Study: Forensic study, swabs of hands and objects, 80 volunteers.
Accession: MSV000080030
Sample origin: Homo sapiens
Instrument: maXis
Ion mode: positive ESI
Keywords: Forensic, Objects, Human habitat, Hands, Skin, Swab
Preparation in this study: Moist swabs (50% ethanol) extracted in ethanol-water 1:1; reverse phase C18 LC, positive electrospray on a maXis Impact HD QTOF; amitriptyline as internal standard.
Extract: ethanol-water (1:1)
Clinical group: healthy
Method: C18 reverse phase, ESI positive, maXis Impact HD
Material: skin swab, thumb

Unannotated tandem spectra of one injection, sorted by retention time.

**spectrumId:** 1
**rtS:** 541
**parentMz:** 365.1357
365.1390, 100
209.0149, 29
270.2431, 29
344.1987, 28
237.0407, 26
117.0902, 25
276.1474, 25
172.1187, 25
309.1759, 24
226.9436, 24
321.3170, 24
323.1690, 20
248.9516, 18
363.2263, 18
239.2187, 17
340.8581, 16
325.8871, 15
146.9401, 14
196.9818, 12
251.1520, 5

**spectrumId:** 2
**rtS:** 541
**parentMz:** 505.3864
505.3840, 100
205.1075, 38
152.9990, 38
221.1120, 36
86.0968, 34
503.4023, 34
143.1265, 31
282.0855, 31
334.2428, 30
502.3636, 30
343.2368, 28
307.2228, 27
218.0426, 25
251.1614, 25
181.1215, 25
182.1234, 24
229.9994, 23
365.2756, 23
322.9046, 22
503.3360, 22
255.2776, 22
329.1464, 22

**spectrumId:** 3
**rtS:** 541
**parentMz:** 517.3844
517.3890, 100
142.1697, 23
515.3733, 21
114.0662, 20
233.1105, 19
271.2440, 18
475.3140, 17
174.1091, 16
515.3450, 16
168.0434, 15
207.9070, 15
331.1873, 14
451.3073, 14
100.1140, 14
219.9931, 13
185.0945, 13
320.3129, 13
457.3385, 12
133.9006, 12
353.4320, 12
447.2917, 12
503.5406, 12

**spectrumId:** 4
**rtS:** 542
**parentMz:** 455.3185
455.3217, 100
453.3462, 16
452.5034, 14
238.9087, 12
385.2217, 12
115.0686, 10
415.3557, 10
170.9943, 10
327.1233, 9
412.2622, 9
277.2093, 9
197.1385, 9
377.3189, 9
205.1620, 8
435.3700, 8
315.1649, 8
408.3282, 8
412.3066, 8
413.3082, 8
452.5313, 8
453.5244, 7
302.0525, 7

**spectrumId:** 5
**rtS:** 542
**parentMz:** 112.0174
100.0172, 100
97.9972, 90
98.9579, 88
97.0098, 84
101.0091, 81
96.8631, 66
109.9724, 29
109.9411, 21

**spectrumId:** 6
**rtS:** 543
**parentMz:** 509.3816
509.3861, 100
469.3836, 24
441.2918, 22
507.4048, 19
106.0390, 16
488.8099, 16
268.9282, 14
281.2553, 13
426.8222, 13
315.2990, 13
381.7998, 13
177.1681, 12
262.2471, 12
447.3725, 12
422.3288, 12
141.1621, 11
270.2763, 11
306.2404, 11
246.7675, 11
490.4543, 11
421.2306, 11
507.3799, 11

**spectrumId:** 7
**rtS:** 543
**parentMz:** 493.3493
493.3427, 100
455.3173, 47
415.7892, 30
195.1284, 27
127.1184, 23
226.9679, 23
347.1894, 23
106.9539, 22
327.2532, 22
491.2773, 22
334.8108, 22
349.2291, 22
464.8074, 22
388.1143, 21
478.4838, 21
233.0882, 20
458.3116, 20
353.1337, 20
421.4263, 20
353.1636, 19
427.0973, 19
482.3442, 19

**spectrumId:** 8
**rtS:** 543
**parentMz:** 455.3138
455.3155, 100
453.3539, 28
452.5130, 21
284.9075, 20
413.2556, 19
95.0560, 19
212.1596, 17
215.1612, 17
275.8143, 15
308.0833, 15
135.1158, 15
387.2923, 15
153.1296, 14
453.2909, 14
241.2125, 13
344.7970, 12
330.1756, 12
173.1350, 11
190.0223, 11
333.1950, 11
371.1582, 11
453.2062, 11

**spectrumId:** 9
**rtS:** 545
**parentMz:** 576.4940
576.4946, 100
573.3918, 15
97.1036, 14
573.8700, 14
253.1498, 13
441.3078, 13
464.3691, 13
164.9155, 13
91.0540, 12
321.1884, 12
338.2204, 12
413.3192, 12
151.1407, 12
246.1239, 12
505.4019, 12
319.1907, 12
103.0853, 11
155.1356, 11
147.1159, 11
281.2578, 11
298.2803, 11
352.3188, 11

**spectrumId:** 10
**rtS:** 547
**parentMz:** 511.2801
142.9372, 100
177.1147, 41
511.2755, 40
209.1201, 39
254.2498, 33
509.3873, 31
144.9318, 30
467.2566, 26
95.0538, 25
143.9409, 24
252.8842, 24
257.2464, 24
346.0523, 24
227.1950, 23
205.1102, 22
218.8533, 22
316.7895, 22
383.1244, 22
124.1299, 22
282.2856, 22
95.0868, 21
351.1892, 21

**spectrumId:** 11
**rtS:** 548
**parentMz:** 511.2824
142.9364, 100
511.2816, 40
254.2472, 31
298.3489, 18
224.2323, 18
249.1834, 18
489.8095, 18
509.4005, 18
226.2072, 17
209.1055, 17
275.2690, 17
272.2524, 16
283.2917, 16
115.1109, 16
183.1064, 16
374.0273, 16
189.1634, 15
393.3550, 15
478.5042, 15
154.0900, 15
453.3666, 14
165.1643, 14

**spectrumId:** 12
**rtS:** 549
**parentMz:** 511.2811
142.9378, 100
511.2829, 40
254.2479, 26
203.1746, 25
300.2925, 25
269.2404, 19
453.3721, 17
95.0887, 16
283.2750, 14
160.9496, 14
246.8136, 13
261.1733, 13
272.7977, 13
191.1729, 13
255.2480, 13
272.2559, 13
181.1240, 13
190.1725, 12
244.2159, 12
509.5825, 12
297.1793, 12
444.2777, 12

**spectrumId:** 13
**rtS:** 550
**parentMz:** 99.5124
90.7130, 100
98.0089, 82
99.5103, 21

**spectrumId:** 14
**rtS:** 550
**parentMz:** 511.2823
142.9393, 100
254.2418, 26
272.2586, 20
511.2811, 19
508.4012, 12
90.9726, 11
189.1742, 10
487.8148, 10
300.2767, 10
184.1303, 10
243.1333, 10
255.2479, 10
411.3216, 10
471.3501, 10
244.2357, 9
469.3188, 9
328.3139, 9
226.2285, 8
227.2252, 8
319.8044, 8
329.1682, 8
489.8058, 8

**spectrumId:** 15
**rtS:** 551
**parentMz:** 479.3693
479.3702, 100
181.1590, 23
253.2672, 21
380.2044, 21
111.0400, 21
221.1327, 19
185.1567, 19
90.9745, 19
337.1250, 18
178.1349, 17
373.1634, 17
420.2431, 17
179.1073, 16
106.0716, 15
267.1463, 15
283.1717, 15
326.3000, 15
158.9522, 15
201.1510, 14
191.2022, 14
263.1983, 14
407.2196, 14

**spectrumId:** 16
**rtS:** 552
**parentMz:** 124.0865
124.0866, 100
80.9165, 8

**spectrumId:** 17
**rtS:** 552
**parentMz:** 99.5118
97.0096, 100
88.0033, 79

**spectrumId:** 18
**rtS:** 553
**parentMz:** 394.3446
394.3472, 100
374.1846, 14
185.9036, 13
349.1206, 12
194.0656, 12
281.2208, 12
381.1149, 12
142.9408, 11
307.1129, 11
336.1248, 10
279.0515, 10
173.1213, 10
90.9743, 10
347.2074, 9
352.7477, 9
151.0355, 9
172.1158, 8
348.9163, 8
107.9653, 8
133.0849, 7
230.8710, 7
256.9688, 7

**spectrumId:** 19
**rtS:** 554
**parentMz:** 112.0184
109.0151, 100
89.0018, 72
97.0056, 66
90.0004, 61
97.0369, 53
96.9841, 20
97.1172, 19

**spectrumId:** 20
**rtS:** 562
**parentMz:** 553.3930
142.9377, 100
262.2527, 93
551.4634, 83
534.4755, 78
553.3933, 65
313.2117, 51
277.1653, 45
529.9962, 45
270.2423, 44
384.2456, 43
262.1926, 42
253.2098, 41
343.2694, 41
242.2193, 40
549.6198, 40
536.9939, 39
337.1061, 38
550.4310, 38
127.1490, 38
319.9211, 38
540.5234, 38
550.6735, 38

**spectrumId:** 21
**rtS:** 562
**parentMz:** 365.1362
332.3526, 100
186.9976, 90
217.0424, 86
89.0600, 81
168.0380, 81
287.9108, 78
344.1687, 78
90.9762, 74
173.1475, 73
297.9610, 73
262.2216, 51
194.1100, 42
307.1027, 40
255.2351, 37
363.3399, 35
226.9462, 29
262.1700, 15
206.8875, 12

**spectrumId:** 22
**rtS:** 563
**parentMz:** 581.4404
581.4380, 100
579.4614, 6
380.2470, 4
496.2825, 4
286.7118, 4
379.2476, 3
186.1155, 3
284.8702, 3
81.0329, 3
301.0681, 3
429.2809, 3
86.0968, 3
523.6685, 3
266.2839, 3
550.6885, 3
537.6580, 3
579.7131, 3
337.1131, 3
273.1823, 3
456.4700, 3
575.0273, 3
579.4207, 3

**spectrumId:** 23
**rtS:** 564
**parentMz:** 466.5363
466.5358, 100
270.9789, 21
235.1561, 19
448.4234, 19
462.8501, 18
327.3205, 17
296.3406, 17
449.4090, 17
286.2676, 16
298.9471, 16
111.0400, 15
126.0621, 15
189.0149, 15
460.1469, 15
170.9991, 14
214.2550, 14
408.3355, 14
242.9349, 13
286.0995, 13
298.3407, 13
434.2542, 13
351.2045, 13

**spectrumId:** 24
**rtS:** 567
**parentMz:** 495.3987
495.4017, 100
158.9610, 24
493.3951, 20
237.8154, 15
340.2194, 15
369.3708, 14
187.0248, 14
241.9719, 14
104.0076, 13
151.1016, 13
226.9499, 13
448.2965, 13
399.8076, 12
184.8914, 12
363.8138, 11
216.9137, 11
454.3593, 11
493.2165, 11
395.2378, 11
295.0739, 11
456.3632, 10
429.3132, 10

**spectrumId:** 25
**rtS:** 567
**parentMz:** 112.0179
78.9969, 100
100.0164, 95
89.0094, 88

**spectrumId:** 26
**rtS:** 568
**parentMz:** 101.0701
101.0672, 100
101.0928, 58
100.1059, 45
100.5061, 17

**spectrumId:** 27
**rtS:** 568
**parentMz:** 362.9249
226.9485, 100
296.8743, 96
90.9806, 70
158.9595, 55
229.0053, 52
298.8436, 48
151.1016, 44
209.1469, 43
361.2444, 42
227.9536, 38
316.9769, 38
277.1555, 37
219.8749, 34
240.2341, 34
221.1235, 32
361.1570, 32
107.9675, 30
361.1905, 30
336.2964, 23
258.0791, 21
229.1708, 13

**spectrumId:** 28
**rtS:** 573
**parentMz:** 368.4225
368.4245, 100
268.2630, 23
254.8957, 22
81.0705, 20
172.0039, 20
345.1582, 20
101.0709, 19
179.0699, 19
233.2152, 18
287.8977, 17
346.2485, 17
324.3245, 16
327.9896, 16
249.2338, 16
161.1375, 14
101.0549, 13
366.1253, 13
335.2258, 12
313.1874, 11
262.9144, 11
366.1470, 11
327.1369, 10

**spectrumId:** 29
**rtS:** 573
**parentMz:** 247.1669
124.0872, 100
247.1669, 54
147.1642, 32
211.1383, 32
80.9478, 32
160.7970, 26
206.1251, 26
125.0819, 24
165.1083, 21
204.9907, 12

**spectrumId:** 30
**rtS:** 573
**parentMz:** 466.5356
270.3345, 100
226.2283, 96
239.2555, 96
214.2562, 93
287.1797, 87
421.3577, 87
455.2432, 87
244.2471, 86
227.2251, 80
189.0968, 79
298.8542, 79
174.9416, 73
296.8746, 73
399.1644, 70
296.3199, 67
331.1184, 67
335.1567, 66
337.2233, 61
300.3440, 60
158.9671, 56
271.3224, 53
464.5236, 49

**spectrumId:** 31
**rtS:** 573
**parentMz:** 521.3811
521.3840, 100
270.3214, 34
519.3959, 30
477.4268, 23
133.1012, 21
435.3482, 21
479.4138, 21
239.0741, 20
297.2480, 20
406.9426, 20
127.1110, 19
226.9513, 19
452.6680, 18
349.1843, 18
429.7174, 18
298.3474, 17
411.3369, 17
448.2969, 17
323.3297, 17
197.9147, 16
519.4643, 16
82.9462, 16

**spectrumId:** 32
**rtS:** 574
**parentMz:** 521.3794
521.3793, 100
273.1823, 23
331.1872, 21
221.2095, 21
250.7992, 20
184.8970, 20
352.9127, 20
433.3431, 19
103.0773, 19
475.2749, 19
353.0359, 18
137.0565, 18
477.9612, 18
518.5767, 18
230.9379, 18
300.2855, 18
208.0933, 17
298.3394, 17
284.9506, 17
137.0961, 16
294.1817, 16
484.4237, 16

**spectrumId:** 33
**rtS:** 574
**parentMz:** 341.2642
341.2602, 100
339.3696, 40
217.0839, 36
253.1469, 36
139.0746, 35
167.1015, 35
240.2436, 32
279.0553, 31
220.1080, 30
339.2627, 30
240.2775, 28
295.1508, 28
297.1590, 27
296.2789, 26
327.2053, 26
241.2398, 21
203.1449, 17
318.1214, 16
241.9165, 15

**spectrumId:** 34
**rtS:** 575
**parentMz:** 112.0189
97.0094, 100
98.0088, 83
89.0039, 73
106.0142, 59

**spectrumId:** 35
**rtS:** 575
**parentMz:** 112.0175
97.0104, 100
107.0092, 57
100.0117, 54
88.0045, 43
101.0288, 43
110.0169, 37
91.0103, 32
94.0717, 13

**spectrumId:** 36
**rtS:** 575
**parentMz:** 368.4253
324.3296, 100
202.9010, 63
233.2300, 56
107.0810, 56
322.3184, 51
104.0076, 50
322.8468, 48
125.1284, 44
158.9589, 42
232.0626, 42
228.1366, 39
324.3773, 38
366.1316, 38
137.9841, 37
366.3965, 37
325.3315, 36
216.9135, 35
281.1942, 35
322.0151, 35
219.1443, 33
353.7303, 32
299.0427, 31

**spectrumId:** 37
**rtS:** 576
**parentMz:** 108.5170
75.8815, 100

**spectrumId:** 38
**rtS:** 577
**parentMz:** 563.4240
563.4252, 100
280.2581, 37
548.5314, 29
264.2633, 27
480.4625, 27
326.3019, 26
111.1130, 25
337.1095, 25
267.2562, 24
226.9754, 24
155.0141, 24
250.2669, 23
133.0895, 22
245.2200, 22
265.2463, 22
299.2799, 22
88.8612, 22
107.0810, 22
284.2994, 22
502.3580, 21
139.1470, 21
547.5546, 21

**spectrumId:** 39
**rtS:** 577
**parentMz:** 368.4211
368.4211, 100
325.3303, 21
177.0457, 20
174.1087, 18
281.0508, 18
176.0235, 17
298.0603, 17
366.1301, 17
243.9454, 16
349.1837, 16
291.0391, 16
365.1950, 16
326.3350, 15
366.2062, 15
216.9281, 15
324.3235, 15
231.0613, 14
320.8282, 11
96.8940, 11
232.8961, 11
138.0541, 10
298.8880, 6

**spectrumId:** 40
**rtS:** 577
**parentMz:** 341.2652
240.2361, 100
217.8132, 77
257.0612, 71
275.2654, 64
241.2239, 63
307.1582, 63
109.1002, 56
98.1031, 54
339.2737, 54
316.3469, 48
296.2869, 47
299.8614, 45
313.2044, 45
216.9222, 43
301.1260, 39
190.8940, 38
260.9096, 38
268.1616, 35
302.9121, 32
338.7028, 32
205.0757, 31
301.2088, 30

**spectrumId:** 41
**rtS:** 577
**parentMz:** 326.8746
90.9749, 100
279.9022, 97
158.9646, 97
247.2445, 62
263.8908, 61
243.8802, 59
97.1015, 58
242.1572, 50
183.1008, 47
211.1639, 47
222.1295, 47
325.1905, 47
164.1184, 47
269.2593, 45
190.8857, 44
325.2632, 44
244.8819, 43
261.8968, 40
287.0040, 37
238.8770, 35
240.1229, 34
290.0125, 31

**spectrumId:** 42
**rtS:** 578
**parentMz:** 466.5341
466.5284, 100
191.1495, 16
400.1651, 16
355.0887, 15
258.0757, 15
149.0873, 14
149.1286, 14
214.2466, 14
338.1030, 14
450.5127, 14
328.9113, 13
184.8859, 13
242.2841, 13
305.1686, 13
280.8642, 12
384.2102, 12
431.4243, 12
270.9782, 12
464.3437, 11
255.0635, 11
147.0820, 10
287.0006, 10

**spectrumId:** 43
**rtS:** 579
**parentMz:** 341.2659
341.2627, 100
240.2313, 48
192.1592, 27
188.9841, 24
184.8802, 24
147.0215, 23
103.0688, 22
215.9919, 20
339.1085, 20
216.9190, 19
190.9981, 18
127.1083, 17
297.1339, 15
325.2294, 14
271.0433, 13
207.0558, 13
267.1270, 13
205.0925, 12
285.1409, 12
119.9615, 11
339.6871, 9
339.2439, 7

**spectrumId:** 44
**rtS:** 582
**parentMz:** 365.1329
365.1371, 100
185.8878, 36
184.8918, 36
229.9542, 34
158.9658, 33
226.9406, 31
345.2544, 30
90.9799, 30
90.0704, 29
228.9515, 28
363.1247, 28
108.1247, 26
363.4088, 26
282.1590, 26
284.8132, 26
363.1793, 25
161.1956, 24
303.2382, 24
89.0583, 21
295.1013, 21
251.9024, 20
187.0306, 19

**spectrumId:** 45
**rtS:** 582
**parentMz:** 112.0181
110.0151, 100
97.0115, 54
109.0174, 52
98.0030, 37
112.0141, 35
110.0660, 16
94.9745, 13

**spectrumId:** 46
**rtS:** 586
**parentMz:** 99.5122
77.8948, 100
99.5122, 95
93.3925, 10

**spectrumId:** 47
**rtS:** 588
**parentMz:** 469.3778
469.3720, 100
467.5302, 90
123.0383, 43
215.2628, 37
95.0868, 34
365.8721, 32
172.1131, 30
287.1787, 30
288.1675, 29
178.9263, 29
337.1502, 29
80.9506, 28
467.3900, 28
184.8889, 28
425.0692, 28
383.0272, 27
216.1591, 26
221.0882, 26
229.7943, 26
467.4887, 25
188.9601, 24
354.2619, 24

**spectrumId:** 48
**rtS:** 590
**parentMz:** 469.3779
469.3712, 100
466.5356, 53
467.5347, 48
287.1675, 41
374.7084, 27
467.2880, 26
243.9459, 25
80.9506, 24
270.3148, 23
265.0720, 22
402.8226, 22
137.1263, 21
270.9656, 21
172.1030, 20
185.9636, 20
116.0492, 20
265.9530, 19
267.0954, 19
133.0852, 19
297.1315, 19
336.9305, 19
466.7756, 19

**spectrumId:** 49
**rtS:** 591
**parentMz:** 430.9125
226.9524, 100
158.9608, 47
362.9095, 21
364.2081, 17
90.9772, 17
429.3175, 16
322.8647, 15
295.0909, 14
364.9521, 14
184.8914, 14
168.0818, 14
363.9237, 13
78.0632, 13
190.0491, 12
125.0262, 12
218.9061, 12
253.9758, 12
294.9384, 11
248.9260, 10
365.0774, 10
228.9510, 9
308.9517, 9

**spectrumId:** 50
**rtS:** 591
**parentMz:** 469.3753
467.5429, 100
469.3782, 93
466.5331, 69
381.1151, 35
147.0170, 35
463.0760, 32
464.2917, 30
183.2059, 29
142.0937, 28
200.9604, 27
287.1726, 26
466.3843, 25
403.0855, 24
401.0765, 24
449.3829, 23
462.2635, 22
242.2966, 21
167.1835, 21
242.2749, 19
386.9937, 18
404.0759, 18
414.3380, 17

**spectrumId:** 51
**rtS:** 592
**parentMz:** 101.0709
101.0713, 100
91.1165, 34

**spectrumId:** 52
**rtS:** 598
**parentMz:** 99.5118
97.0099, 100
87.0044, 95
88.0228, 68
88.0044, 67
96.0103, 62
97.0280, 54
98.0071, 44
89.0027, 37
78.9984, 18
83.0133, 17
91.0276, 16

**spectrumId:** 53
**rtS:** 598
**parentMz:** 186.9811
163.9644, 100
119.9742, 75
145.9566, 73
101.9660, 52
181.9748, 45
118.9666, 28
180.9746, 27
100.9663, 23
140.9920, 22
117.9794, 21
142.9854, 20
100.9611, 19
146.9547, 18
182.9763, 17
125.9878, 17
121.9758, 16
120.9772, 16
131.0658, 16
116.9505, 15
129.9693, 15
141.9821, 15
179.9775, 15

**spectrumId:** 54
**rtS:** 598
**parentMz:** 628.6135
628.6091, 100
626.5944, 62
321.3259, 54
322.3234, 39
308.2878, 30
245.1929, 25
315.2211, 25
323.3409, 25
332.1615, 23
195.0728, 23
267.9086, 22
176.8427, 22
449.2325, 22
524.8160, 21
283.2622, 21
268.9067, 21
321.1570, 20
347.3522, 20
591.2335, 20
306.2715, 20
319.3196, 20
399.2245, 20

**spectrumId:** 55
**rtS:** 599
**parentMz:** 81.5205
79.0181, 100
80.0179, 12
74.9356, 9

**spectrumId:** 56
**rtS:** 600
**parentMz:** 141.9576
97.9719, 100
113.9630, 78
131.9751, 76
136.9518, 55
128.9517, 51
139.9656, 50
101.9546, 48
97.0645, 45
100.0364, 43
133.9787, 43
106.9434, 43
84.9578, 42
99.9847, 41
97.1056, 39
132.9687, 39
86.9714, 38
116.9869, 38
120.9853, 38
90.9441, 37
117.9586, 37
126.9721, 35
139.9857, 34

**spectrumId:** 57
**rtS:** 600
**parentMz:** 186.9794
163.9630, 100
128.9495, 87
145.9530, 86
118.9653, 85
119.9744, 79
163.9367, 78
145.9297, 74
182.9529, 70
84.9606, 58
114.9731, 55
143.0005, 51
116.9547, 50
162.9708, 50
136.9594, 49
117.9767, 47
118.9864, 47
159.9688, 46
101.9662, 45
161.9763, 45
162.0118, 43
89.9402, 42
159.0098, 42

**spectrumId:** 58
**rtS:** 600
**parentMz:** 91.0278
88.0232, 100
79.0175, 40
88.0014, 8
83.9941, 5
78.9810, 4
89.0244, 4

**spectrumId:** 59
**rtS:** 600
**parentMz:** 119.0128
113.9601, 100
96.0079, 83
119.0149, 77
97.0116, 75
84.9576, 70
106.0224, 69
79.0164, 67
76.9346, 55
100.9590, 44
102.0144, 32

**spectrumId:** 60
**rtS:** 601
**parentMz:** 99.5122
97.0106, 100
87.0038, 76
96.0098, 72
88.0033, 69
89.0057, 54
77.9966, 52
88.0215, 46
91.0256, 46
97.0273, 41
90.0081, 39
91.9077, 27
90.8701, 4

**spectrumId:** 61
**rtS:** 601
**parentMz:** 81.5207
79.0176, 100

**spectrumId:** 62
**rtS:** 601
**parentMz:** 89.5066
87.0041, 100
79.0179, 25
86.0025, 14
77.9983, 11
82.9933, 7
87.9791, 6
78.9987, 6
77.9158, 3

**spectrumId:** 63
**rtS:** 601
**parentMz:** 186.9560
142.9640, 100
162.9722, 87
181.9829, 75
181.9484, 72
145.9314, 71
186.9577, 70
163.9413, 65
182.0322, 58
85.0999, 55
117.9564, 52
145.9526, 51
151.9606, 50
119.9741, 49
146.9585, 48
153.9567, 48
169.0679, 46
123.9484, 44
88.9570, 43
105.9385, 43
134.9769, 43
164.0423, 42
119.9511, 40

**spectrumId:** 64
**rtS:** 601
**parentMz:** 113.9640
113.9629, 100
90.9464, 31
99.0249, 16
108.0151, 14
89.9949, 14
99.0071, 13
90.9592, 13
102.0023, 12
